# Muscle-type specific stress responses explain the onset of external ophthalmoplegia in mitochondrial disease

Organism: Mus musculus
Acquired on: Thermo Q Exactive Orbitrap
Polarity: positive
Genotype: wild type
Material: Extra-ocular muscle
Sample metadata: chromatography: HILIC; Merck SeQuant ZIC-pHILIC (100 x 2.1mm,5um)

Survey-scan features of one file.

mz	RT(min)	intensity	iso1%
145.049	11.81	2.0e5	-
381.079	11.81	1.9e5	-
224.103	11.81	1.9e5	-
146.081	11.81	1.8e5	-
524.150	11.81	1.5e5	-
482.091	11.81	1.5e5	-
513.121	11.81	1.5e5	-
304.114	11.81	1.2e5	-
400.147	11.81	1.0e5	-
214.091	11.83	1.3e6	-
388.181	11.83	6.4e5	18
235.092	11.83	6.2e5	-
101.035	11.83	2.8e5	-
176.067	11.83	2.4e5	-
163.060	11.83	1.7e5	-
119.058	11.83	1.6e5	-
443.134	11.83	1.2e5	-
204.098	11.83	1.0e5	-
428.037	11.85	8.5e5	14
325.113	11.85	7.5e5	-
61.040	11.85	6.0e5	-
519.052	11.85	5.3e5	21
272.089	11.85	1.5e5	-
158.118	11.85	1.1e5	-
399.144	11.87	6.0e5	-
504.192	11.87	2.4e5	-
367.135	11.87	1.9e5	-
454.096	11.87	1.3e5	-
125.071	11.87	9.4e4	-
296.098	11.89	1.2e6	13
278.087	11.89	8.5e5	-
338.342	11.89	1.8e5	-
158.081	11.89	1.2e5	-
212.067	11.89	1.1e5	-
282.101	11.89	1.1e5	-
58.065	11.91	3.7e5	-
137.051	11.91	2.2e5	-
466.108	11.91	1.4e5	-
206.066	11.93	4.1e5	-
349.228	11.93	1.5e5	-
260.076	11.93	1.5e5	-
85.028	11.93	1.3e5	-
300.111	11.93	1.2e5	-
241.049	11.95	7.5e5	-
233.067	11.95	7.3e5	11
504.123	11.95	1.9e5	-
215.103	11.95	1.5e5	-
424.086	11.95	1.4e5	-
589.095	11.95	1.1e5	-
138.030	11.95	1.1e5	-
169.086	11.95	1.0e5	-
691.170	11.97	1.9e6	26
232.129	11.97	1.5e6	12
97.028	11.97	1.4e6	5
142.026	11.97	1.3e6	-
579.073	11.97	1.1e6	17
138.043	11.97	7.2e5	-
248.053	11.97	6.9e5	-
387.010	11.97	4.0e5	-
77.454	11.97	3.6e5	-
452.117	11.97	2.9e5	-
97.027	11.97	2.9e5	-
87.262	11.97	2.3e5	-
230.042	11.97	1.8e5	-
212.085	11.97	1.7e5	-
560.142	11.97	1.7e5	-
212.087	11.97	1.6e5	-
77.453	11.97	1.3e5	-
221.077	11.97	1.2e5	-
59.061	11.99	2.1e6	-
231.026	11.99	1.3e6	8
394.112	11.99	1.0e6	21
371.036	11.99	6.4e5	-
137.042	11.99	6.3e5	-
338.076	11.99	5.4e5	-
192.032	11.99	4.1e5	-
366.080	11.99	3.1e5	-
119.035	11.99	2.1e5	-
428.187	11.99	1.7e5	-
336.176	11.99	1.6e5	-
278.124	11.99	1.4e5	-
279.091	11.99	1.2e5	-
124.041	11.99	1.0e5	-
351.196	11.99	1.0e5	-
397.145	11.99	9.9e4	-
170.012	12.01	3.5e5	-
247.129	12.01	3.4e5	-
427.031	12.01	3.0e5	-
260.135	12.01	2.3e5	-
428.026	12.01	2.3e5	-
317.182	12.01	1.8e5	-
261.120	12.01	1.5e5	-
412.050	12.03	2.2e5	-
56.050	12.03	2.0e5	-
118.090	12.03	1.1e5	-
85.028	12.03	9.9e4	-
348.988	12.03	9.4e4	-
490.073	12.05	1.5e6	19
324.129	12.05	1.3e6	14
324.059	12.05	9.3e5	10
212.091	12.05	5.6e5	-
318.130	12.05	2.9e5	-
690.185	12.05	2.8e5	-
212.105	12.05	1.5e5	-
131.118	12.07	1.1e6	-
350.192	12.07	7.5e5	-
303.074	12.07	5.4e5	-
484.142	12.07	1.6e5	-
172.072	12.07	1.4e5	-
125.038	12.07	9.8e4	-
146.027	12.09	1.1e5	-
348.159	12.11	2.0e5	-
222.097	12.11	1.3e5	-
283.045	12.11	1.1e5	-
290.146	12.11	1.1e5	-
387.197	12.13	4.8e5	23
85.028	12.13	1.4e5	-
683.120	12.13	1.0e5	-
106.086	12.14	1.2e6	-
364.121	12.14	1.0e6	18
213.016	12.14	5.5e5	-
180.087	12.14	5.0e5	-
380.095	12.14	4.3e5	-
257.153	12.14	2.8e5	-
58.065	12.14	2.3e5	-
303.166	12.14	2.0e5	-
384.150	12.14	1.8e5	-
292.114	12.14	1.7e5	-
195.088	12.14	1.6e5	-
162.087	12.14	1.4e5	-
162.076	12.16	7.9e5	-
219.098	12.16	4.8e5	11
246.145	12.16	1.9e5	-
304.161	12.16	1.5e5	-
372.045	12.16	1.0e5	-
609.084	12.18	2.5e5	23
145.050	12.18	2.0e5	-
262.151	12.18	1.7e5	-
511.107	12.18	1.2e5	-
146.118	12.18	1.1e5	-
58.065	12.20	2.4e5	-
402.055	12.20	1.7e5	-
294.129	12.20	1.6e5	-
157.074	12.20	1.6e5	-
289.162	12.20	1.2e5	-
200.032	12.20	9.4e4	-
243.026	12.22	1.7e6	5
233.113	12.22	1.5e6	9
193.155	12.22	1.2e6	11
216.087	12.22	4.4e5	9
98.984	12.22	1.9e5	-
207.005	12.22	1.7e5	-
144.102	12.22	1.4e5	-
234.077	12.22	1.1e5	-
278.063	12.24	9.1e5	-
233.150	12.24	8.8e5	13
175.083	12.24	4.6e5	-
276.155	12.24	4.0e5	15
109.028	12.24	1.7e5	-
447.067	12.28	9.5e5	13
447.031	12.28	3.2e5	-
315.130	12.28	3.1e5	16
171.005	12.28	2.6e5	-
306.095	12.28	1.1e5	-
296.127	12.30	2.0e5	-
223.075	12.30	2.0e5	-
505.176	12.30	1.7e5	-
58.022	12.30	1.6e5	-
225.016	12.30	1.5e5	-
219.134	12.30	1.2e5	-
143.118	12.30	9.5e4	-
268.103	12.32	3.3e5	-
487.165	12.32	2.0e5	19
191.066	12.34	2.4e5	-
291.047	12.34	2.0e5	-
261.037	12.36	1.7e6	7
219.005	12.36	5.5e5	9
273.037	12.36	5.5e5	9
373.911	12.36	1.0e5	-
603.153	12.38	4.7e5	25
308.074	12.38	2.1e5	-
524.208	12.38	2.1e5	-
237.016	12.38	1.8e5	-
300.984	12.38	1.4e5	-
654.185	12.38	1.0e5	-
327.596	12.40	1.0e6	-
116.011	12.40	2.3e5	-
288.129	12.40	1.2e5	-
275.934	12.40	1.0e5	-
427.095	12.42	2.0e6	14
328.151	12.42	2.8e5	-
260.011	12.42	1.3e5	-
316.961	12.42	1.2e5	-
133.074	12.42	1.2e5	-
196.961	12.42	1.2e5	-
554.078	12.42	1.2e5	-
336.894	12.42	1.2e5	-
550.234	12.42	9.8e4	-
584.089	12.44	3.4e5	19
471.085	12.44	1.1e5	-
